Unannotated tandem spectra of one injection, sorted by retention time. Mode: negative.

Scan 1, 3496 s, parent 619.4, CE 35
data = [(573.8, 100), (551.0, 60), (552.6, 47), (473.0, 47), (601.3, 45), (573.0, 36), (462.8, 34), (575.2, 31), (437.0, 27), (483.7, 26), (549.9, 26), (416.6, 25), (578.5, 24), (595.4, 24), (306.0, 23), (482.7, 22), (398.3, 21), (418.2, 21), (221.1, 20), (551.8, 18), (303.0, 18), (576.1, 15), (594.6, 14), (353.1, 14), (553.8, 14), (464.9, 14), (402.3, 14), (333.2, 13)]

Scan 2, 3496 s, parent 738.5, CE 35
data = [(279.2, 100), (691.0, 15), (280.2, 14), (476.2, 10), (707.2, 10), (693.0, 6), (692.1, 5), (669.3, 4), (718.2, 4), (670.0, 3), (306.2, 2), (670.9, 2), (671.6, 2)]

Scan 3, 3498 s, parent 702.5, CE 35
data = [(267.2, 100), (255.3, 32), (452.1, 16), (268.3, 16), (599.1, 7), (256.4, 5), (453.2, 4), (656.9, 4), (655.0, 4), (460.9, 3), (464.0, 3), (633.7, 3), (657.6, 2), (632.7, 2), (644.7, 2)]

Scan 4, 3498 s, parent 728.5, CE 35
data = [(267.1, 100), (281.2, 58), (659.1, 54), (660.3, 31), (478.2, 22), (710.2, 21), (668.2, 15), (268.2, 15), (681.3, 13), (661.2, 10), (282.5, 6), (709.0, 5), (464.1, 5), (680.1, 4), (682.2, 4), (683.1, 3), (479.1, 3), (667.4, 3), (446.2, 3), (669.0, 3), (416.1, 2), (711.2, 2), (378.9, 2), (646.5, 2), (693.5, 2), (460.2, 2)]

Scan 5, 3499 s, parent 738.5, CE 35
data = [(279.2, 100), (280.3, 11), (476.0, 8), (476.9, 7), (691.0, 6), (718.3, 6), (707.1, 5), (677.4, 3), (669.6, 3), (671.0, 3), (693.2, 3), (660.5, 3), (692.4, 2), (306.1, 2), (721.2, 2)]

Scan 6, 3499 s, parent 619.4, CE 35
data = [(573.9, 100), (573.1, 52), (572.4, 30), (576.2, 28), (552.3, 28), (551.3, 26), (397.0, 26), (437.6, 24), (597.1, 22), (463.0, 19), (595.0, 15), (500.4, 13), (600.4, 13), (484.4, 13), (550.6, 13), (549.6, 13), (521.5, 12), (359.3, 12), (497.3, 12), (465.0, 12), (360.4, 12), (587.4, 12), (425.1, 11), (483.5, 10), (400.1, 9), (523.6, 9), (431.1, 8), (601.1, 8)]

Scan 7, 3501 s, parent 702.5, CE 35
data = [(267.2, 100), (255.2, 33), (452.3, 13), (268.2, 12), (655.2, 8), (599.3, 7), (256.2, 3), (453.1, 3), (656.2, 3), (634.0, 3), (642.8, 2), (465.2, 2), (657.0, 2)]

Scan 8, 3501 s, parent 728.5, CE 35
data = [(267.2, 100), (659.2, 72), (281.1, 45), (710.0, 25), (660.2, 23), (268.3, 14), (478.4, 10), (681.2, 9), (668.2, 8), (667.1, 6), (282.2, 6), (590.8, 5), (479.2, 5), (464.2, 4), (592.9, 4), (682.1, 3), (295.3, 3), (661.3, 3), (592.0, 3), (683.2, 2)]

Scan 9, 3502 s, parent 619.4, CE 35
data = [(573.8, 100), (551.1, 76), (601.3, 66), (587.0, 61), (552.0, 46), (454.2, 45), (466.7, 43), (521.5, 36), (572.9, 36), (550.1, 34), (553.0, 31), (571.7, 31), (516.6, 25), (505.6, 24), (473.4, 18), (465.9, 18), (392.5, 17), (467.4, 16), (534.2, 15), (379.4, 14), (482.5, 14), (326.8, 13), (588.2, 12), (437.9, 12), (600.2, 12), (305.8, 11), (599.4, 11), (484.3, 11)]

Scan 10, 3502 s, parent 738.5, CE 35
data = [(279.1, 100), (707.3, 23), (280.3, 14), (691.0, 11), (476.2, 11), (477.3, 5), (692.1, 5), (705.4, 5), (693.2, 4), (690.3, 3), (727.0, 3), (306.1, 3), (669.9, 2), (668.5, 2), (720.1, 2), (464.6, 2)]

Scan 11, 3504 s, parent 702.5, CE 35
data = [(267.1, 100), (255.2, 27), (268.3, 17), (452.2, 12), (256.3, 7), (599.5, 4), (655.1, 4), (642.9, 2), (453.3, 2), (656.9, 2)]

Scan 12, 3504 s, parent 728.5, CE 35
data = [(267.2, 100), (659.2, 66), (281.2, 50), (660.3, 40), (710.0, 28), (478.3, 23), (268.3, 21), (667.2, 14), (668.3, 10), (681.0, 7), (661.4, 7), (681.8, 6), (282.2, 3), (711.0, 3), (662.8, 2), (464.2, 2), (474.5, 2)]

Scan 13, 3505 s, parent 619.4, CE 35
data = [(573.8, 100), (551.1, 53), (601.3, 47), (552.1, 38), (540.9, 30), (587.3, 22), (437.3, 21), (573.1, 20), (572.3, 19), (306.1, 16), (600.4, 16), (534.1, 15), (597.3, 15), (574.7, 14), (483.9, 14), (499.1, 14), (292.8, 14), (599.4, 13), (461.1, 12), (391.3, 12), (457.2, 11), (550.4, 11), (533.5, 10), (435.0, 10), (481.6, 10), (396.0, 9), (279.5, 9), (576.6, 9)]

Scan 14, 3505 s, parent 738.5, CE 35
data = [(279.2, 100), (707.3, 19), (476.2, 14), (280.3, 13), (692.3, 6), (718.2, 4), (691.3, 3), (669.8, 2), (670.8, 2), (694.2, 2), (695.2, 2), (693.2, 2), (690.6, 2)]

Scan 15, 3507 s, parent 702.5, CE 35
data = [(267.2, 100), (255.2, 33), (268.2, 16), (452.2, 12), (599.4, 6), (655.9, 4), (460.7, 4), (464.3, 4), (453.1, 3), (685.2, 3), (683.4, 3), (656.6, 3), (642.6, 2)]

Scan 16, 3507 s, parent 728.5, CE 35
data = [(267.1, 100), (659.2, 56), (281.1, 46), (709.8, 20), (268.1, 20), (660.2, 20), (478.2, 13), (681.0, 11), (667.0, 10), (661.2, 6), (592.4, 6), (708.6, 5), (681.7, 4), (282.2, 4), (667.9, 3), (295.3, 3), (479.2, 3), (464.3, 3), (682.8, 2), (573.3, 2), (718.4, 2)]

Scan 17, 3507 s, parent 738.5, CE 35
data = [(279.2, 100), (707.3, 20), (280.3, 14), (476.1, 14), (692.6, 10), (690.9, 9), (668.9, 8), (691.7, 4), (718.5, 4), (306.2, 3), (654.1, 3), (261.3, 2), (464.6, 2), (719.3, 2), (477.5, 2), (596.4, 2)]

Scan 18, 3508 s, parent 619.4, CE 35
data = [(574.1, 100), (551.0, 81), (483.8, 69), (575.2, 63), (551.7, 57), (572.5, 46), (447.4, 43), (482.9, 42), (558.4, 39), (600.8, 37), (563.3, 36), (463.4, 35), (445.3, 35), (552.4, 33), (600.1, 31), (601.9, 29), (598.3, 27), (518.3, 25), (372.9, 24), (339.5, 24), (549.8, 23), (546.2, 23), (464.8, 23), (308.9, 22), (461.4, 20), (352.9, 20), (602.6, 20), (534.9, 20)]

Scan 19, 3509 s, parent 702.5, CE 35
data = [(267.1, 100), (255.2, 29), (268.1, 17), (452.1, 14), (599.3, 5), (655.9, 5), (642.7, 5), (654.7, 3), (453.1, 3), (256.3, 3), (632.4, 3), (464.2, 2), (657.0, 2), (460.8, 2)]

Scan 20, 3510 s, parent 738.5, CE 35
data = [(279.3, 100), (707.4, 25), (280.2, 18), (476.1, 17), (692.1, 13), (691.0, 10), (669.1, 4), (458.3, 4), (693.2, 4), (719.2, 4), (704.3, 3), (306.1, 3), (477.2, 2)]

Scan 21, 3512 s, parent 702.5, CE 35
data = [(267.2, 100), (255.1, 27), (452.2, 13), (268.3, 12), (599.4, 6), (256.2, 5), (644.7, 5), (633.2, 3), (655.5, 3), (460.7, 3), (685.5, 2), (453.2, 2)]

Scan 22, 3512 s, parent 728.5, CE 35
data = [(267.2, 100), (659.1, 54), (281.2, 47), (660.2, 24), (268.2, 18), (710.2, 15), (478.2, 13), (667.3, 8), (282.3, 7), (681.0, 7), (668.2, 7), (591.7, 6), (709.5, 5), (661.2, 5), (682.0, 4), (590.7, 4), (592.6, 4), (464.5, 3), (708.0, 3), (711.3, 3), (682.8, 2), (479.3, 2), (253.1, 2)]

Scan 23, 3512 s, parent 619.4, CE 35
data = [(552.0, 100), (574.0, 95), (573.0, 65), (482.7, 56), (551.2, 56), (572.1, 50), (506.6, 42), (535.1, 34), (353.0, 30), (575.4, 30), (461.2, 28), (483.5, 26), (469.4, 24), (221.0, 23), (617.3, 22), (583.2, 22), (353.9, 20), (545.8, 20), (600.1, 19), (342.8, 15), (388.1, 15), (500.6, 15), (549.1, 15), (309.4, 14), (486.5, 14), (333.3, 13), (463.7, 13), (591.5, 13)]

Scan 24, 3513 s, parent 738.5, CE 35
data = [(279.1, 100), (707.3, 21), (476.2, 15), (280.2, 14), (691.1, 12), (692.2, 9), (718.9, 6), (695.3, 5), (669.1, 4), (720.3, 4), (479.3, 4), (693.3, 4), (458.2, 3), (678.0, 3), (704.1, 3), (602.4, 3), (694.3, 3), (671.0, 2), (670.0, 2)]

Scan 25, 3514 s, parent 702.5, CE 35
data = [(267.1, 100), (255.2, 36), (452.2, 21), (268.2, 20), (599.3, 6), (464.1, 5), (655.0, 5), (256.3, 3), (642.6, 3), (453.3, 3), (632.9, 3)]

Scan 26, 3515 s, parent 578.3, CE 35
data = [(518.1, 100), (532.1, 69), (519.2, 20), (533.1, 15)]

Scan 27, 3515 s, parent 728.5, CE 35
data = [(267.2, 100), (281.2, 62), (659.2, 62), (709.8, 35), (478.1, 31), (660.3, 28), (268.3, 22), (668.1, 10), (282.3, 9), (592.7, 7), (667.3, 7), (661.3, 7), (681.7, 6), (464.1, 5), (565.3, 5), (666.7, 4), (590.9, 3), (669.3, 3), (682.9, 3), (642.7, 3), (591.8, 2), (446.2, 2), (253.4, 2), (710.9, 2), (479.3, 2), (234.1, 2)]

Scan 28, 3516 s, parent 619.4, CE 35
data = [(572.6, 100), (573.6, 81), (551.6, 74), (552.3, 64), (484.1, 52), (550.5, 52), (530.1, 44), (463.2, 42), (598.9, 37), (534.9, 34), (568.9, 33), (461.1, 26), (221.0, 26), (542.2, 24), (218.8, 24), (600.5, 21), (373.1, 21), (515.1, 20), (287.2, 18), (540.0, 18), (602.2, 18), (558.1, 18), (352.8, 17), (475.3, 16), (293.0, 15), (617.6, 15), (514.3, 12), (444.2, 12)]

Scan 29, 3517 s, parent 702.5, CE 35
data = [(267.2, 100), (255.2, 30), (452.2, 16), (268.2, 13), (256.2, 5), (642.6, 4), (654.5, 4), (453.3, 4), (656.8, 3), (599.3, 3), (464.1, 2), (657.5, 2), (655.5, 2)]

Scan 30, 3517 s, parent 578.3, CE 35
data = [(518.2, 100), (532.1, 66), (519.3, 20), (533.2, 15), (509.9, 3), (510.9, 2)]

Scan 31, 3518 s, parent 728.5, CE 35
data = [(267.3, 100), (659.2, 53), (281.3, 46), (478.1, 21), (710.1, 21), (660.4, 19), (282.3, 11), (268.3, 11), (680.7, 8), (681.8, 7), (668.0, 7), (661.3, 6), (666.9, 6), (464.2, 5), (709.4, 5), (592.0, 4), (682.8, 4), (642.7, 3), (565.3, 3), (295.4, 3), (636.9, 3), (590.9, 2), (433.2, 2), (685.5, 2)]

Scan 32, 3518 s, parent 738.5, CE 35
data = [(279.1, 100), (280.3, 20), (707.1, 19), (476.3, 12), (690.9, 8), (678.2, 5), (692.0, 5), (676.4, 4), (504.2, 3), (668.6, 3), (714.8, 3), (703.9, 2), (452.3, 2), (705.3, 2)]

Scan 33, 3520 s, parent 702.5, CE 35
data = [(267.2, 100), (255.3, 26), (268.2, 15), (452.3, 14), (256.2, 6), (599.4, 6), (633.8, 5), (654.9, 4), (453.2, 3), (644.8, 3), (657.0, 3), (464.2, 3), (656.1, 2), (642.2, 2)]

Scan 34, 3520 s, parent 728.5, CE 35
data = [(267.3, 100), (659.2, 61), (281.2, 59), (478.1, 25), (710.0, 25), (660.3, 20), (668.3, 12), (268.2, 12), (667.3, 7), (682.8, 4), (479.1, 4), (651.0, 4), (282.3, 4), (661.2, 4), (295.2, 4), (680.8, 3), (253.1, 3), (446.1, 3), (607.2, 3), (464.3, 3), (592.8, 3), (590.9, 3), (450.3, 2), (669.0, 2), (594.1, 2), (460.1, 2), (625.6, 2), (683.8, 2)]

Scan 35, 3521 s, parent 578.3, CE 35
data = [(518.1, 100), (532.1, 73), (519.2, 22), (533.3, 13), (510.9, 2)]

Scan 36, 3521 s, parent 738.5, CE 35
data = [(279.2, 100), (707.3, 16), (280.2, 14), (476.1, 11), (691.3, 9), (670.0, 9), (693.9, 7), (692.2, 7), (693.0, 5), (671.0, 4), (668.7, 4), (705.2, 4), (690.4, 4), (627.3, 2), (415.2, 2)]

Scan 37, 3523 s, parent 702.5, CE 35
data = [(267.2, 100), (255.1, 28), (452.2, 15), (268.2, 11), (599.4, 7), (256.2, 5), (655.1, 5), (642.8, 4), (453.4, 4), (657.0, 4), (460.9, 3), (464.0, 3), (683.5, 3)]

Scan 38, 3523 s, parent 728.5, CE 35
data = [(267.2, 100), (659.2, 45), (281.3, 35), (478.2, 20), (660.3, 16), (710.1, 14), (268.2, 13), (667.4, 7), (668.3, 6), (479.3, 5), (680.6, 5), (681.3, 5), (709.1, 4), (661.3, 4), (282.2, 4), (591.9, 4), (684.7, 4), (592.7, 3), (599.5, 2), (464.2, 2), (233.9, 2), (682.1, 2)]

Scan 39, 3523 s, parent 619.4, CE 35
data = [(551.2, 100), (574.0, 63), (575.8, 56), (458.1, 54), (600.8, 43), (571.5, 42), (573.2, 42), (550.2, 39), (459.4, 25), (485.3, 24), (507.8, 22), (355.0, 20), (464.9, 20), (562.5, 19), (584.6, 19), (406.4, 18), (583.5, 17), (483.7, 16), (552.1, 15), (491.4, 15), (544.3, 14), (333.2, 14), (599.3, 14), (463.1, 13), (602.0, 12), (309.0, 12), (424.6, 11), (385.6, 11)]

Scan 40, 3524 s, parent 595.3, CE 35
data = [(315.0, 100), (241.0, 53), (223.0, 35), (526.8, 28), (316.1, 18), (279.3, 17), (277.2, 15), (355.1, 15), (548.2, 13), (549.3, 12), (333.1, 12), (534.6, 8), (536.1, 7), (525.7, 6), (280.3, 6), (415.2, 6), (465.0, 6), (527.9, 5), (451.8, 5), (356.1, 5), (258.9, 5), (305.2, 5), (579.6, 4), (575.6, 4), (357.4, 4), (453.0, 4), (207.0, 3), (413.2, 3)]

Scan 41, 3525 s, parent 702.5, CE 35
data = [(267.1, 100), (255.2, 34), (452.1, 15), (268.2, 12), (599.4, 5), (460.8, 4), (464.2, 3), (656.3, 3), (256.2, 3), (657.2, 3), (642.8, 3), (654.2, 2), (655.3, 2), (481.1, 2), (453.2, 2)]

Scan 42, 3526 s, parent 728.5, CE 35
data = [(267.2, 100), (659.2, 52), (281.2, 42), (709.9, 22), (660.3, 20), (478.2, 13), (268.2, 11), (282.2, 10), (668.1, 9), (681.8, 8), (661.3, 8), (667.3, 6), (680.8, 5), (592.9, 4), (708.6, 3), (479.2, 3)]

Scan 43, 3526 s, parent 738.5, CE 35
data = [(279.2, 100), (476.3, 27), (280.3, 21), (691.1, 17), (707.2, 9), (669.1, 8), (692.0, 7), (458.3, 6), (693.2, 6), (705.1, 6), (670.4, 5), (627.3, 4), (721.0, 4), (659.0, 3), (382.0, 3), (261.3, 3), (678.2, 2), (719.0, 2), (549.3, 2), (650.3, 2), (477.5, 2)]

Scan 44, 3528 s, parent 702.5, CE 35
data = [(267.2, 100), (255.3, 25), (268.3, 13), (452.1, 11), (599.4, 4), (657.0, 3), (654.9, 3), (633.0, 3), (453.2, 3), (685.3, 2)]

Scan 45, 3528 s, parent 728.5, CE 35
data = [(267.2, 100), (659.2, 60), (281.2, 44), (660.2, 21), (268.3, 16), (478.1, 13), (668.2, 12), (667.2, 11), (709.6, 10), (710.3, 9), (282.1, 8), (479.2, 8), (681.6, 5), (590.7, 5), (682.5, 3), (592.6, 3), (684.5, 3), (649.3, 3), (564.9, 2)]

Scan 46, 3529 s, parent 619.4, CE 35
data = [(574.0, 100), (550.7, 84), (573.2, 65), (571.8, 59), (458.3, 53), (483.8, 47), (551.4, 43), (447.1, 31), (482.9, 26), (501.1, 22), (574.9, 21), (552.1, 20), (438.0, 18), (325.2, 18), (597.7, 18), (599.2, 17), (552.9, 17), (392.1, 16), (349.6, 16), (391.2, 16), (600.7, 15), (514.7, 15), (476.8, 14), (293.1, 13), (445.8, 12), (355.2, 12), (353.1, 12), (449.1, 11)]

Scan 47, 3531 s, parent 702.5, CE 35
data = [(267.1, 100), (255.2, 32), (268.1, 18), (452.4, 17), (655.0, 6), (460.9, 5), (599.3, 4), (256.2, 4), (451.7, 3), (464.2, 2), (657.1, 2), (633.9, 2)]

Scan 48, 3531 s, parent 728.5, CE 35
data = [(267.1, 100), (659.1, 60), (281.3, 44), (660.3, 27), (710.0, 20), (478.2, 17), (268.3, 15), (667.2, 9), (668.2, 7), (282.3, 7), (682.1, 5), (592.7, 4), (681.1, 4), (661.2, 3), (709.2, 3), (479.1, 3), (555.7, 2), (683.0, 2)]

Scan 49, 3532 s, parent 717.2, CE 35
data = [(445.0, 100), (433.1, 42), (283.0, 26), (446.1, 15), (271.1, 13), (670.9, 11), (434.0, 6), (649.3, 6), (672.1, 5), (279.2, 5), (670.1, 3), (650.3, 3), (284.1, 3), (697.1, 3), (452.2, 2), (657.8, 2), (656.8, 2), (255.3, 2), (305.9, 2), (495.1, 2), (669.3, 2), (674.2, 2), (571.1, 2)]

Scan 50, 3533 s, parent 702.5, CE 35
data = [(267.2, 100), (255.2, 27), (268.2, 19), (452.2, 13), (599.4, 6), (655.9, 5), (256.2, 4), (453.3, 4), (642.6, 3), (634.2, 3), (655.0, 3), (684.6, 2), (657.0, 2)]

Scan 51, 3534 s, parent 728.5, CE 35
data = [(267.2, 100), (659.2, 50), (281.2, 44), (660.2, 19), (478.2, 15), (710.2, 12), (668.1, 11), (268.2, 10), (667.2, 9), (682.1, 8), (709.3, 7), (282.1, 7), (681.3, 5), (650.7, 3), (668.9, 3), (683.1, 3), (661.3, 3), (233.9, 3), (590.7, 2), (680.3, 2), (464.2, 2)]

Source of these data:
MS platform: Thermo Scientific LTQ FT
